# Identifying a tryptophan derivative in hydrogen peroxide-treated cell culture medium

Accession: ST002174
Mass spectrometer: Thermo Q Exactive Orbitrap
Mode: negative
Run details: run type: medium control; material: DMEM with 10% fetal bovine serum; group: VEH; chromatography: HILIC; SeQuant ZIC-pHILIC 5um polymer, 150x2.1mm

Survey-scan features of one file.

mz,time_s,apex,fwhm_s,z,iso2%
281.249,8,2.4e6,6,-,-
331.000,8,2.0e6,4,-,-
100.985,8,1.8e6,4,-,-
255.233,8,1.7e6,6,1,-
165.040,8,1.6e6,6,-,-
130.086,8,1.5e6,8,1,-
231.006,8,1.3e6,6,-,-
96.969,8,1.2e6,6,-,-
239.059,8,9.9e5,8,-,-
134.046,8,9.4e5,6,-,-
128.034,8,8.0e5,6,-,-
116.071,8,7.6e5,6,-,-
137.103,8,7.5e5,8,-,-
102.055,8,7.3e5,6,-,-
114.935,8,7.3e5,4,-,-
161.045,8,6.2e5,6,-,-
180.989,8,5.9e5,4,-,-
283.264,8,5.8e5,6,1,-
144.974,8,5.7e5,6,-,-
297.244,8,5.2e5,6,-,-
179.055,8,5.2e5,6,-,-
80.964,8,5.2e5,8,-,-
88.039,8,5.2e5,8,-,-
122.084,8,3.2e5,6,-,-
199.170,8,2.9e5,10,-,-
122.024,8,2.6e5,8,-,-
227.201,8,2.4e5,6,-,-
199.076,8,2.3e5,6,-,-
94.979,9,3.5e6,195,-,-
115.075,9,2.1e6,11,1,-
73.028,9,2.0e6,12,-,-
91.039,9,1.8e6,6,-,-
87.044,9,1.1e6,11,1,3
215.009,9,9.0e5,8,-,-
129.091,9,8.7e5,11,1,10
93.033,9,2.3e5,19,-,-
219.175,11,6.5e5,19,1,-
93.000,13,4.7e5,16,-,-
121.028,23,3.2e5,11,-,-
82.029,24,5.0e5,21,-,-
122.035,26,7.5e5,11,-,-
106.040,33,3.5e7,181,-,-
107.035,33,1.2e7,182,1,-
109.040,33,4.5e6,91,1,-
132.056,33,4.2e6,88,1,3
145.051,33,3.7e6,87,1,2
83.024,33,3.2e6,154,-,-
91.029,33,2.4e6,90,-,-
163.062,33,2.1e6,91,-,-
133.051,33,2.0e6,88,-,-
131.035,33,2.0e6,46,-,-
92.024,33,1.9e6,90,-,-
120.056,33,1.8e6,86,1,-
121.051,33,1.7e6,88,-,-
148.051,33,1.7e6,90,-,-
136.051,33,1.6e6,90,-,-
157.051,33,1.5e6,46,-,-
130.040,33,1.5e6,39,1,-
171.067,33,1.5e6,26,1,-
186.078,33,1.4e6,90,-,-
159.067,33,1.4e6,46,1,-
150.066,33,1.3e6,90,-,-
118.040,33,1.2e6,46,1,-
122.035,33,1.2e6,39,-,-
105.045,33,1.2e6,87,-,-
147.067,33,1.2e6,47,1,-
134.035,33,1.2e6,46,1,-
123.055,33,1.0e6,91,1,-
124.051,33,9.8e5,92,-,-
175.062,33,9.1e5,47,-,-
162.066,33,8.3e5,49,-,-
172.062,33,8.1e5,19,-,-
177.077,33,8.0e5,87,1,-
189.077,33,7.6e5,25,-,-
198.078,33,6.4e5,26,-,-
146.071,33,6.4e5,47,-,-
173.082,33,6.1e5,87,1,-
90.009,33,6.1e5,39,-,-
108.019,33,5.8e5,91,1,-
144.056,33,5.6e5,53,1,42
134.071,33,5.5e5,86,1,-
190.073,33,5.5e5,91,-,-
202.073,33,5.1e5,19,1,-
121.040,33,4.7e5,47,-,-
187.062,33,4.6e5,18,-,-
216.089,33,4.5e5,25,1,-
213.089,33,4.4e5,91,1,22
116.024,33,4.3e5,19,-,-
161.046,33,4.3e5,39,-,-
160.051,33,4.3e5,18,-,-
108.056,33,4.2e5,47,1,-
162.078,33,4.2e5,25,1,-
161.082,33,4.2e5,87,1,7
96.056,33,4.1e5,90,-,-
160.062,33,4.1e5,35,-,-
158.046,33,4.0e5,45,1,-
184.062,33,3.8e5,35,1,15
200.094,33,3.7e5,25,1,-
210.078,33,3.7e5,18,1,-
174.078,33,3.6e5,25,-,-
165.077,33,3.5e5,91,-,-
135.067,33,3.5e5,49,-,-
185.083,33,3.3e5,19,1,-
225.089,33,3.2e5,25,1,12
201.078,33,3.2e5,15,-,-
173.046,33,3.2e5,15,-,-
191.093,33,3.0e5,86,-,-
135.055,33,2.9e5,47,-,-
212.094,33,2.9e5,26,1,19
183.067,33,2.8e5,42,-,-
146.035,33,2.8e5,37,-,-
119.060,33,2.8e5,91,-,-
188.057,33,2.7e5,78,-,-
148.062,33,2.7e5,53,-,-
164.082,33,2.6e5,26,-,-
133.040,33,2.6e5,19,-,-
214.073,33,2.5e5,47,-,-
93.008,33,2.5e5,42,-,-
156.056,33,2.5e5,18,-,-
196.062,33,2.5e5,18,-,-
151.062,33,2.5e5,47,-,-
135.030,33,2.4e5,32,-,-
119.024,33,2.3e5,18,-,-
158.071,33,2.3e5,26,-,-
203.093,33,2.3e5,50,-,-
243.100,33,2.3e5,30,-,-
211.073,33,2.2e5,19,-,-
82.029,37,4.0e5,12,-,-
106.059,41,2.5e5,19,-,-
106.020,45,3.2e5,20,-,-
107.024,46,3.8e5,8,-,-
106.020,54,2.6e5,12,-,-
107.043,57,1.8e6,179,-,-
82.040,57,1.5e6,149,-,-
110.035,57,1.2e6,146,1,-
138.066,57,7.2e5,91,1,-
149.046,57,7.2e5,91,-,-
81.045,57,7.2e5,91,-,-
111.055,57,6.7e5,88,-,-
68.013,57,6.4e5,44,-,-
107.024,57,5.6e5,16,-,-
95.024,57,5.6e5,46,-,-
82.029,57,5.0e5,16,-,-
97.040,57,4.7e5,88,-,-
204.088,57,3.0e5,91,-,-
84.019,57,2.8e5,127,-,-
117.020,57,2.5e5,59,-,-
106.020,58,2.8e5,17,-,-
131.035,82,1.5e6,103,1,-
106.059,82,3.0e5,15,-,-
228.089,82,2.2e5,32,-,-
82.029,85,3.4e5,24,-,-
106.060,89,2.8e5,16,-,-
106.020,100,3.0e5,32,-,-
82.029,101,3.9e5,23,-,-
82.029,124,2.5e5,9,-,-
106.020,128,2.8e5,13,-,-
172.957,131,2.2e5,111,-,-
106.060,139,2.9e5,18,-,-
106.021,141,2.4e5,9,-,-
82.029,145,3.4e5,79,-,-
106.060,152,2.9e5,14,-,-
485.283,157,8.7e5,16,1,-
165.040,157,3.8e5,16,-,-
697.293,157,3.6e5,16,1,10
239.059,157,2.9e5,23,-,-
273.127,159,3.1e5,16,2,-
325.184,161,2.6e7,16,1,4
339.200,161,1.4e7,16,1,4
387.185,161,3.3e5,16,1,-
106.059,161,2.2e5,23,-,-
401.200,161,2.2e5,13,1,-
311.169,163,2.6e7,15,1,4
283.264,163,1.3e7,17,1,2
297.153,163,1.0e7,13,1,4
265.148,163,2.0e6,12,1,4
339.233,163,4.2e5,17,1,-
323.169,163,3.3e5,15,1,-
373.169,163,3.1e5,15,-,-
255.233,165,2.8e7,17,1,2
281.249,165,4.6e6,17,1,-
279.233,165,2.3e6,15,1,-
107.024,165,4.2e5,30,-,-
106.020,165,3.7e5,16,-,-
336.327,165,3.3e5,19,1,-
269.249,165,3.1e5,17,1,-
309.153,165,3.1e5,13,1,-
447.135,165,2.8e5,15,1,-
297.244,165,2.6e5,16,1,-
374.245,165,2.4e5,14,-,-
305.176,167,6.2e5,15,1,-
277.217,167,2.5e5,15,1,-
295.137,167,2.3e5,13,-,-
227.201,169,4.5e6,14,1,2
248.080,169,2.0e6,16,2,-
253.217,169,7.0e5,16,1,-
241.217,169,2.8e5,14,1,-
277.145,169,2.4e5,13,-,-
293.176,170,7.1e6,12,1,1
298.275,170,1.4e6,16,1,-
